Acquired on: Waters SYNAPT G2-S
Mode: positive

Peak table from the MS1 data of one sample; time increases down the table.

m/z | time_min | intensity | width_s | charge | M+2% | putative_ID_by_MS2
130.051 | 2.33 | 5.2e5 | 13 | 1 | - |
118.066 | 2.33 | 4.1e5 | 17 | - | - |
265.118 | 2.33 | 3.3e5 | 13 | - | - | C13H16N2O4 [M+H]+
105.034 | 2.33 | 1.1e5 | 20 | - | - |
248.092 | 2.33 | 9.1e4 | 13 | - | - |
136.076 | 2.33 | 7.6e4 | 17 | - | - |
129.067 | 2.33 | 6.8e4 | 13 | - | - |
177.055 | 2.33 | 6.1e4 | 25 | 1 | - |
202.048 | 2.33 | 4.2e4 | 20 | - | - |
147.077 | 2.33 | 3.7e4 | 17 | 1 | - |
145.029 | 2.33 | 3.1e4 | 17 | - | - |
123.045 | 2.33 | 2.5e4 | 17 | - | - |
219.113 | 2.33 | 1.8e4 | 17 | - | - |
220.097 | 2.33 | 1.4e4 | 17 | - | - |
274.069 | 2.33 | 1.0e4 | 20 | - | - |
180.066 | 2.33 | 8.1e3 | 20 | - | - |
117.034 | 2.33 | 7.0e3 | 17 | - | - |
149.060 | 2.33 | 5.8e3 | 33 | - | - |
164.071 | 2.33 | 4.3e3 | 17 | - | - |
133.102 | 2.33 | 3.5e3 | 41 | - | - |
259.076 | 2.33 | 3.4e3 | 22 | - | - |
229.105 | 2.41 | 1.2e4 | 24 | - | - |
397.109 | 2.41 | 1.1e4 | 20 | - | - |
267.121 | 2.41 | 7.4e3 | 20 | - | - |
237.074 | 2.41 | 6.8e3 | 16 | - | - |
326.196 | 2.41 | 6.4e3 | 20 | - | - |
339.105 | 2.41 | 3.7e3 | 20 | - | - |
365.120 | 2.41 | 2.8e3 | 42 | - | - |
209.080 | 2.41 | 2.5e3 | 46 | - | - |
302.196 | 2.47 | 6.2e4 | 17 | 1 | - |
231.063 | 2.47 | 1.2e4 | 37 | - | - |
425.177 | 2.47 | 1.1e4 | 17 | 1 | - |
283.115 | 2.47 | 1.1e4 | 17 | 1 | - |
204.064 | 2.47 | 9.7e3 | 16 | - | - |
350.087 | 2.47 | 5.8e3 | 20 | - | - |
309.131 | 2.47 | 2.4e3 | 49 | - | - |
367.136 | 2.53 | 1.7e4 | 15 | - | - |
391.099 | 2.53 | 9.8e3 | 41 | - | - |
191.106 | 2.53 | 4.9e3 | 15 | - | - |
269.136 | 2.53 | 4.4e3 | 32 | - | - |
235.131 | 2.53 | 4.0e3 | 12 | - | - |
369.152 | 2.61 | 2.9e5 | 17 | - | - |
225.110 | 2.61 | 2.7e5 | 17 | - | - |
135.045 | 2.61 | 6.5e4 | 17 | - | - |
239.089 | 2.61 | 1.0e4 | 20 | 1 | - |
193.120 | 2.61 | 9.9e3 | 17 | - | - |
149.097 | 2.61 | 8.6e3 | 17 | - | - |
443.190 | 2.61 | 6.7e3 | 37 | - | - |
146.061 | 2.61 | 6.5e3 | 17 | - | - |
107.086 | 2.61 | 6.4e3 | 17 | - | - |
107.050 | 2.61 | 5.6e3 | 29 | - | - |
249.111 | 2.61 | 3.4e3 | 46 | - | - |
377.085 | 2.61 | 3.2e3 | 37 | - | - |
260.186 | 2.61 | 3.1e3 | 13 | - | - |
121.102 | 2.61 | 2.6e3 | 46 | - | - |
172.976 | 2.61 | 2.4e3 | 17 | - | - |
306.097 | 2.61 | 2.4e3 | 12 | - | - |
211.144 | 2.67 | 3.3e4 | 20 | - | - |
330.227 | 2.67 | 1.1e4 | 20 | 1 | - |
241.105 | 2.67 | 4.9e3 | 12 | - | - |
387.126 | 2.67 | 4.9e3 | 17 | - | - |
374.084 | 2.75 | 8.6e4 | 12 | - | - |
451.193 | 2.75 | 3.9e4 | 17 | 1 | - | C21H32NaO9+
130.066 | 2.75 | 3.3e4 | 12 | - | - |
199.022 | 2.75 | 2.2e4 | 17 | - | - |
176.071 | 2.75 | 1.8e4 | 20 | - | - |
237.074 | 2.75 | 1.5e4 | 17 | - | - |
177.128 | 2.75 | 1.2e4 | 22 | - | - |
316.152 | 2.75 | 6.7e3 | 29 | - | - |
453.208 | 2.75 | 6.7e3 | 37 | - | - |
251.126 | 2.75 | 3.8e3 | 25 | - | - |
217.159 | 2.75 | 3.8e3 | 13 | - | - |
429.211 | 2.81 | 8.8e3 | 20 | - | - |
151.076 | 2.81 | 6.1e3 | 17 | - | - |
193.086 | 2.81 | 6.1e3 | 17 | - | - |
109.065 | 2.81 | 3.2e3 | 32 | - | - |
265.105 | 2.81 | 2.5e3 | 45 | - | - |
397.110 | 2.89 | 1.9e4 | 12 | - | - |
226.969 | 2.89 | 1.5e4 | 12 | - | - |
344.206 | 2.89 | 1.3e4 | 20 | 1 | - |
191.070 | 2.89 | 1.1e4 | 32 | - | - | C11H11O3+
221.079 | 2.89 | 1.0e4 | 15 | - | - |
167.071 | 2.89 | 6.2e3 | 29 | - | - |
163.076 | 2.89 | 4.0e3 | 15 | - | - |
163.007 | 2.89 | 3.9e3 | 15 | - | - |
273.188 | 2.89 | 3.2e3 | 24 | - | - |
315.125 | 2.89 | 3.0e3 | 15 | - | - |
279.132 | 2.95 | 2.4e5 | 17 | - | - |
305.111 | 2.95 | 4.1e4 | 42 | - | - |
328.212 | 2.95 | 1.7e4 | 37 | 1 | - |
130.050 | 2.95 | 1.6e4 | 17 | 1 | - |
399.126 | 2.95 | 1.3e4 | 20 | - | - |
294.170 | 2.95 | 8.8e3 | 37 | - | - |
316.212 | 2.95 | 6.9e3 | 29 | - | - |
147.078 | 2.95 | 6.5e3 | 17 | - | - |
129.067 | 2.95 | 5.8e3 | 20 | - | - |
137.060 | 2.95 | 5.5e3 | 12 | - | - |
407.094 | 2.95 | 4.2e3 | 25 | - | - |
307.115 | 2.95 | 3.6e3 | 29 | - | - |
471.219 | 2.95 | 3.4e3 | 40 | - | - |
281.136 | 2.95 | 3.4e3 | 29 | - | - |
359.131 | 2.95 | 2.7e3 | 20 | - | - |
483.147 | 3.01 | 1.1e4 | 17 | - | - |
207.100 | 3.01 | 7.8e3 | 32 | - | - |
197.081 | 3.01 | 5.8e3 | 17 | - | - |
304.154 | 3.08 | 8.5e3 | 20 | - | - |
345.151 | 3.08 | 6.5e3 | 17 | - | - |
209.080 | 3.08 | 5.2e3 | 20 | - | - |
123.081 | 3.08 | 4.8e3 | 20 | - | - |
381.115 | 3.08 | 4.8e3 | 20 | - | - |
469.168 | 3.08 | 3.1e3 | 17 | - | - |
365.120 | 3.14 | 1.1e4 | 25 | - | - |
209.115 | 3.14 | 4.4e3 | 28 | - | - |
284.186 | 3.22 | 6.9e4 | 17 | - | - |
463.157 | 3.22 | 2.0e4 | 17 | - | - |
369.207 | 3.22 | 1.1e4 | 25 | - | - |
449.177 | 3.22 | 8.4e3 | 17 | 1 | - |
291.131 | 3.22 | 8.1e3 | 12 | - | - |
260.090 | 3.22 | 7.0e3 | 17 | - | - |
120.081 | 3.22 | 6.3e3 | 24 | - | - |
311.148 | 3.22 | 5.9e3 | 25 | - | - |
247.133 | 3.22 | 5.8e3 | 17 | - | - |
107.050 | 3.22 | 4.6e3 | 21 | - | - |
229.121 | 3.22 | 4.4e3 | 49 | - | - |
427.157 | 3.22 | 3.4e3 | 28 | - | - |
293.138 | 3.22 | 3.4e3 | 17 | - | - |
267.122 | 3.28 | 7.6e3 | 17 | - | - |
130.066 | 3.28 | 6.7e3 | 17 | - | - |
471.219 | 3.28 | 3.3e3 | 17 | - | - |
309.131 | 3.28 | 3.3e3 | 17 | - | - |
455.225 | 3.28 | 2.3e3 | 20 | - | - |
345.152 | 3.36 | 3.0e4 | 15 | - | - |
346.222 | 3.36 | 2.9e4 | 15 | 1 | - |
385.147 | 3.36 | 1.5e4 | 37 | - | - |
409.146 | 3.36 | 4.1e3 | 28 | 1 | - |
429.117 | 3.36 | 3.0e3 | 24 | - | - |
383.131 | 3.42 | 1.2e4 | 17 | - | - |
135.045 | 3.42 | 2.8e3 | 20 | - | - |
269.136 | 3.42 | 2.5e3 | 20 | - | - |
221.079 | 3.48 | 1.8e4 | 15 | - | - |
181.086 | 3.48 | 1.1e4 | 37 | - | - |
411.199 | 3.48 | 7.7e3 | 15 | - | - |
135.081 | 3.48 | 6.6e3 | 15 | - | - |
462.233 | 3.48 | 5.7e3 | 28 | 1 | - |
332.243 | 3.48 | 4.6e3 | 28 | 1 | - |
316.212 | 3.48 | 4.4e3 | 15 | - | - |
469.178 | 3.48 | 2.3e3 | 32 | - | - |
281.147 | 3.56 | 3.1e4 | 33 | - | - |
302.196 | 3.56 | 9.1e3 | 20 | - | - |
367.136 | 3.56 | 7.8e3 | 20 | - | - |
225.110 | 3.56 | 5.2e3 | 17 | - | - |
130.051 | 3.56 | 4.8e3 | 17 | - | - |
423.163 | 3.56 | 3.1e3 | 17 | - | - |
129.067 | 3.56 | 2.8e3 | 17 | - | - |
407.130 | 3.56 | 2.5e3 | 53 | - | - |
115.055 | 3.61 | 2.0e4 | 17 | - | - |
471.220 | 3.61 | 4.5e3 | 17 | 1 | - |
483.147 | 3.69 | 3.5e4 | 17 | 1 | - |
130.066 | 3.69 | 2.1e4 | 13 | - | - | C9H8N+
267.122 | 3.69 | 1.1e4 | 17 | - | - |
307.116 | 3.69 | 4.6e3 | 21 | - | - |
249.112 | 3.69 | 3.3e3 | 17 | - | - |
231.101 | 3.69 | 2.3e3 | 20 | - | - |
383.131 | 3.75 | 7.9e4 | 17 | 1 | - |
207.101 | 3.75 | 7.1e3 | 17 | - | - |
481.131 | 3.75 | 5.5e3 | 23 | 1 | - |
414.061 | 3.75 | 4.5e3 | 17 | - | - |
387.161 | 3.75 | 4.1e3 | 25 | - | - |
342.227 | 3.75 | 3.4e3 | 25 | - | - |
405.114 | 3.75 | 2.4e3 | 23 | - | - |
121.102 | 3.75 | 2.3e3 | 20 | - | - |
131.050 | 3.83 | 8.1e4 | 12 | - | - |
103.055 | 3.83 | 4.4e4 | 23 | - | - |
449.141 | 3.83 | 9.0e3 | 23 | - | - |
118.066 | 3.83 | 4.8e3 | 15 | - | - |
425.143 | 3.89 | 4.4e3 | 16 | 1 | - |
185.115 | 3.95 | 4.6e3 | 15 | - | - |
369.152 | 4.03 | 1.8e5 | 16 | 1 | 3 |
391.133 | 4.03 | 9.2e3 | 16 | - | - |
135.118 | 4.03 | 5.4e3 | 16 | - | - |
351.141 | 4.03 | 4.9e3 | 25 | - | - |
274.201 | 4.08 | 1.1e4 | 32 | - | - |
451.193 | 4.08 | 4.5e3 | 16 | - | - |
161.061 | 4.08 | 2.7e3 | 20 | - | - |
328.212 | 4.16 | 7.7e3 | 17 | - | - |
233.077 | 4.16 | 5.3e3 | 28 | - | - |
397.146 | 4.16 | 5.1e3 | 32 | - | - |
139.008 | 4.16 | 3.3e3 | 12 | - | - |
265.105 | 4.16 | 3.0e3 | 33 | 1 | - |
306.137 | 4.22 | 6.4e3 | 20 | - | - |
409.147 | 4.22 | 4.0e3 | 20 | - | - |
369.152 | 4.30 | 2.5e6 | 12 | 1 | 2 | C16H26NaO8+
293.147 | 4.30 | 5.9e5 | 12 | - | - |
311.149 | 4.30 | 1.9e5 | 12 | 1 | - |
271.165 | 4.30 | 1.5e5 | 12 | - | - |
135.117 | 4.30 | 4.9e4 | 15 | - | - |
193.120 | 4.30 | 3.3e4 | 20 | - | - |
153.128 | 4.30 | 3.2e4 | 24 | - | - |
107.086 | 4.30 | 3.0e4 | 15 | - | - |
130.050 | 4.30 | 3.0e4 | 12 | - | - |
247.133 | 4.30 | 2.4e4 | 24 | - | - |
283.154 | 4.30 | 2.1e4 | 24 | - | - |
254.139 | 4.30 | 2.0e4 | 12 | - | - |
275.128 | 4.30 | 1.7e4 | 28 | - | - |
147.077 | 4.30 | 1.7e4 | 12 | - | - |
129.067 | 4.30 | 1.7e4 | 12 | - | - |
125.097 | 4.30 | 1.3e4 | 12 | - | - |
184.057 | 4.30 | 1.2e4 | 20 | - | - |
295.152 | 4.30 | 8.2e3 | 15 | - | - |
231.138 | 4.30 | 7.8e3 | 24 | - | - |
118.066 | 4.30 | 7.1e3 | 15 | - | - |
257.117 | 4.30 | 7.1e3 | 25 | - | - |
105.071 | 4.30 | 6.7e3 | 15 | - | - |
123.081 | 4.30 | 5.8e3 | 25 | - | - |
219.138 | 4.30 | 5.7e3 | 32 | - | - |
163.112 | 4.30 | 4.9e3 | 20 | - | - |
141.019 | 4.30 | 4.8e3 | 15 | - | - |
223.133 | 4.30 | 4.5e3 | 37 | - | - |
203.109 | 4.30 | 4.5e3 | 15 | - | - |
165.128 | 4.30 | 4.2e3 | 28 | - | - |
199.022 | 4.30 | 4.1e3 | 20 | - | - |
205.123 | 4.30 | 3.7e3 | 20 | - | - |
201.128 | 4.30 | 3.6e3 | 25 | - | - |
145.102 | 4.30 | 3.3e3 | 15 | - | - |
159.118 | 4.30 | 3.3e3 | 15 | - | - |
143.086 | 4.30 | 3.3e3 | 25 | - | - |
263.068 | 4.30 | 3.2e3 | 20 | - | - |
147.117 | 4.30 | 3.2e3 | 28 | - | - |
294.170 | 4.30 | 2.8e3 | 28 | - | - |
119.086 | 4.30 | 2.8e3 | 20 | - | - |
132.081 | 4.30 | 2.8e3 | 32 | - | - |
133.102 | 4.30 | 2.5e3 | 15 | - | - |
409.184 | 4.30 | 2.4e3 | 32 | - | - |
177.128 | 4.30 | 2.4e3 | 20 | - | - |
429.173 | 4.36 | 1.0e5 | 12 | - | - |
130.066 | 4.36 | 5.5e4 | 20 | - | - |
315.129 | 4.36 | 1.3e4 | 17 | - | - |
355.172 | 4.36 | 8.2e3 | 28 | - | - |
149.133 | 4.36 | 4.3e3 | 17 | - | - |
460.104 | 4.36 | 3.5e3 | 12 | - | - |
267.120 | 4.36 | 3.0e3 | 24 | - | - |
195.138 | 4.36 | 2.5e3 | 20 | - | - |
223.073 | 4.42 | 5.3e3 | 25 | - | - |
221.077 | 4.42 | 3.9e3 | 20 | - | - |
286.202 | 4.42 | 3.3e3 | 32 | - | - |
328.211 | 4.50 | 6.5e3 | 16 | - | - |
369.152 | 4.56 | 9.2e5 | 13 | 1 | - |
311.149 | 4.56 | 4.3e4 | 13 | - | - |
193.063 | 4.56 | 3.1e4 | 13 | 2 | - |
385.121 | 4.56 | 2.2e4 | 13 | - | - |
391.134 | 4.56 | 2.1e4 | 13 | 1 | - |
135.117 | 4.56 | 1.8e4 | 13 | - | - |
184.057 | 4.56 | 1.5e4 | 13 | - | - |
400.081 | 4.56 | 1.4e4 | 40 | 1 | - |
153.128 | 4.56 | 1.1e4 | 21 | - | - |
107.086 | 4.56 | 1.1e4 | 16 | - | - |
247.133 | 4.56 | 9.1e3 | 13 | - | - |
431.122 | 4.56 | 6.3e3 | 13 | - | - |
310.086 | 4.56 | 6.1e3 | 25 | - | - |
403.090 | 4.56 | 5.2e3 | 13 | - | - |
172.976 | 4.56 | 4.3e3 | 16 | - | - |
292.076 | 4.56 | 3.2e3 | 28 | - | - |
445.148 | 4.56 | 3.1e3 | 37 | - | - |
284.071 | 4.56 | 2.5e3 | 25 | - | - |
382.071 | 4.56 | 2.5e3 | 45 | - | - |
479.116 | 4.64 | 2.8e3 | 23 | - | - |
163.076 | 4.64 | 2.5e3 | 23 | - | - |
235.133 | 4.64 | 2.4e3 | 21 | - | - |
330.228 | 4.69 | 9.9e4 | 16 | - | - |
285.186 | 4.69 | 3.3e3 | 25 | - | - |
411.163 | 4.69 | 2.7e3 | 16 | - | - |
369.152 | 4.83 | 5.5e4 | 16 | 1 | - |
349.089 | 4.83 | 4.9e3 | 25 | - | - |
193.121 | 4.83 | 4.6e3 | 12 | - | - |
391.133 | 4.83 | 4.5e3 | 12 | - | - |
121.065 | 4.83 | 4.1e3 | 20 | - | - |
413.142 | 4.83 | 3.2e3 | 20 | - | - |
165.090 | 4.83 | 2.7e3 | 28 | - | - |
286.201 | 4.97 | 6.9e5 | 13 | 1 | - |
249.110 | 4.97 | 2.7e3 | 13 | - | - |
385.146 | 4.97 | 2.6e3 | 20 | - | - |
303.086 | 5.03 | 3.6e4 | 13 | 1 | - |
267.120 | 5.03 | 2.8e4 | 16 | 1 | - |
450.177 | 5.03 | 1.4e4 | 13 | - | - |
501.099 | 5.03 | 1.2e4 | 25 | - | - |
449.178 | 5.03 | 9.3e3 | 21 | - | - |
137.988 | 5.03 | 4.6e3 | 201 | 1 | - |
180.102 | 5.03 | 4.3e3 | 13 | - | - |
209.117 | 5.03 | 3.6e3 | 16 | - | - |
190.934 | 5.10 | 4.1e3 | 169 | - | - |
330.227 | 5.16 | 2.4e4 | 16 | - | - |
195.912 | 5.16 | 4.9e3 | 169 | 1 | - |
429.173 | 5.16 | 3.2e3 | 20 | - | - |
268.911 | 5.16 | 3.2e3 | 153 | - | - |
407.130 | 5.24 | 3.0e3 | 15 | - | - |
299.128 | 5.30 | 2.9e3 | 15 | - | - |
463.157 | 5.36 | 1.3e5 | 12 | - | - |
151.076 | 5.36 | 3.3e4 | 20 | - | - |
247.133 | 5.36 | 1.1e4 | 28 | - | - |
265.142 | 5.36 | 7.5e3 | 23 | - | - |
123.081 | 5.36 | 3.3e3 | 15 | 1 | - |
170.061 | 5.43 | 4.9e4 | 13 | - | - |
115.055 | 5.43 | 2.8e3 | 16 | - | - |
286.201 | 5.57 | 2.5e4 | 12 | 1 | - |
308.185 | 5.57 | 1.0e4 | 33 | - | - |
113.964 | 5.57 | 4.1e3 | 230 | - | - |
247.097 | 5.57 | 4.1e3 | 21 | - | - |
305.186 | 5.57 | 2.7e3 | 33 | 1 | - |
371.167 | 5.63 | 1.3e4 | 16 | - | - |
328.212 | 5.63 | 6.9e3 | 28 | - | - |
310.202 | 5.71 | 2.2e5 | 12 | - | - |
130.050 | 5.71 | 3.5e3 | 20 | - | - |
454.207 | 5.77 | 9.4e4 | 12 | - | - |
269.136 | 5.77 | 3.1e3 | 17 | - | - |
311.147 | 5.77 | 2.4e3 | 17 | - | - |
369.152 | 5.82 | 1.4e4 | 20 | - | - |
298.202 | 5.82 | 1.2e4 | 15 | - | - |
207.102 | 5.82 | 5.2e3 | 15 | - | - |
165.055 | 5.82 | 3.4e3 | 54 | - | - |
519.220 | 5.90 | 8.7e4 | 37 | - | - |
565.262 | 5.90 | 6.2e4 | 25 | - | - | C27H42NaO11+
288.217 | 5.90 | 5.1e4 | 20 | - | - |
331.228 | 5.90 | 4.8e4 | 17 | 1 | - |
330.228 | 5.90 | 3.1e4 | 29 | - | - |
450.177 | 5.90 | 1.3e4 | 33 | - | - |
295.206 | 5.90 | 9.9e3 | 20 | - | - |
349.237 | 5.90 | 8.3e3 | 28 | 1 | - |
489.248 | 5.90 | 6.3e3 | 20 | 1 | - |
469.204 | 5.90 | 6.1e3 | 17 | - | - |
596.191 | 5.90 | 5.9e3 | 20 | - | - |
389.231 | 5.90 | 5.5e3 | 20 | - | - |
385.147 | 5.90 | 4.8e3 | 29 | - | - |
301.217 | 5.90 | 4.1e3 | 17 | - | - |
229.143 | 5.90 | 4.0e3 | 17 | - | - |
253.195 | 5.90 | 3.7e3 | 20 | - | - |
374.254 | 5.90 | 3.6e3 | 42 | - | - |
282.112 | 5.90 | 3.5e3 | 17 | - | - |
199.149 | 5.90 | 2.6e3 | 33 | - | - |
463.158 | 5.96 | 1.5e4 | 13 | - | - |
431.183 | 5.96 | 7.6e3 | 13 | - | - |
180.102 | 5.96 | 6.7e3 | 17 | - | - |
151.076 | 5.96 | 5.3e3 | 25 | - | - |
451.158 | 5.96 | 2.8e3 | 25 | - | - |
247.134 | 5.96 | 2.7e3 | 17 | - | - |
308.186 | 6.04 | 2.6e5 | 17 | 1 | - |
253.144 | 6.04 | 6.4e4 | 17 | - | - |
314.223 | 6.04 | 6.0e4 | 25 | - | - |
275.126 | 6.04 | 2.2e4 | 17 | - | - |
249.113 | 6.04 | 1.9e4 | 22 | - | - |
411.199 | 6.04 | 1.5e4 | 20 | - | - |
123.118 | 6.04 | 1.4e4 | 22 | - | - |
455.224 | 6.04 | 1.3e4 | 24 | 1 | - |
435.199 | 6.04 | 1.2e4 | 17 | - | - |
151.112 | 6.04 | 5.9e3 | 22 | - | - |
499.215 | 6.04 | 4.5e3 | 20 | - | - |
235.169 | 6.04 | 3.3e3 | 29 | - | - |
286.201 | 6.04 | 3.2e3 | 20 | - | - |
165.091 | 6.04 | 3.1e3 | 17 | - | - |
225.110 | 6.04 | 2.4e3 | 20 | - | - |
310.202 | 6.10 | 1.2e6 | 25 | 1 | - |
251.128 | 6.10 | 3.1e4 | 17 | 1 | - |
551.282 | 6.10 | 1.6e4 | 29 | 1 | - |
273.110 | 6.10 | 1.3e4 | 20 | - | - |
455.189 | 6.10 | 1.1e4 | 17 | 1 | - |
332.184 | 6.10 | 1.1e4 | 20 | - | - |
255.211 | 6.10 | 1.0e4 | 17 | - | - |
292.191 | 6.10 | 8.6e3 | 24 | - | - |
531.205 | 6.10 | 5.1e3 | 20 | - | - |
121.102 | 6.10 | 4.6e3 | 29 | - | - |
131.086 | 6.10 | 3.7e3 | 29 | - | - |
204.087 | 6.10 | 3.5e3 | 12 | - | - |
273.222 | 6.10 | 2.6e3 | 32 | - | - |
475.247 | 6.18 | 1.1e5 | 29 | - | - |
288.160 | 6.18 | 1.0e5 | 16 | - | - | C17H22NO3+
464.191 | 6.18 | 8.8e4 | 16 | 1 | - | C23H30NO9+
486.173 | 6.18 | 2.2e4 | 24 | - | - | C23H29NNaO9+
449.178 | 6.18 | 1.1e4 | 16 | - | - |
331.226 | 6.18 | 1.1e4 | 16 | - | - |
145.065 | 6.18 | 6.3e3 | 16 | - | - |
203.071 | 6.18 | 6.0e3 | 37 | - | - |
311.146 | 6.18 | 4.4e3 | 16 | - | - |
282.112 | 6.18 | 3.1e3 | 12 | - | - |
233.154 | 6.18 | 2.9e3 | 16 | - | - |
115.055 | 6.18 | 2.6e3 | 32 | - | - |
289.217 | 6.18 | 2.5e3 | 29 | - | - |
565.262 | 6.24 | 9.1e4 | 17 | - | - | C27H42NaO11+
457.204 | 6.24 | 3.7e4 | 12 | - | - |
365.121 | 6.24 | 2.0e4 | 17 | 1 | - |
507.257 | 6.24 | 9.2e3 | 34 | 1 | - |
525.269 | 6.24 | 8.6e3 | 12 | - | - |
351.142 | 6.24 | 7.2e3 | 17 | - | - |
217.032 | 6.24 | 6.8e3 | 20 | - | - |
358.259 | 6.24 | 6.7e3 | 20 | 1 | - |
223.170 | 6.24 | 5.0e3 | 20 | - | - |
149.097 | 6.24 | 4.9e3 | 29 | - | - |
205.159 | 6.24 | 3.1e3 | 25 | - | - |
285.183 | 6.24 | 3.0e3 | 17 | - | - |
189.090 | 6.24 | 2.8e3 | 20 | - | - |
133.102 | 6.24 | 2.7e3 | 66 | - | - |
187.149 | 6.24 | 2.6e3 | 20 | - | - |
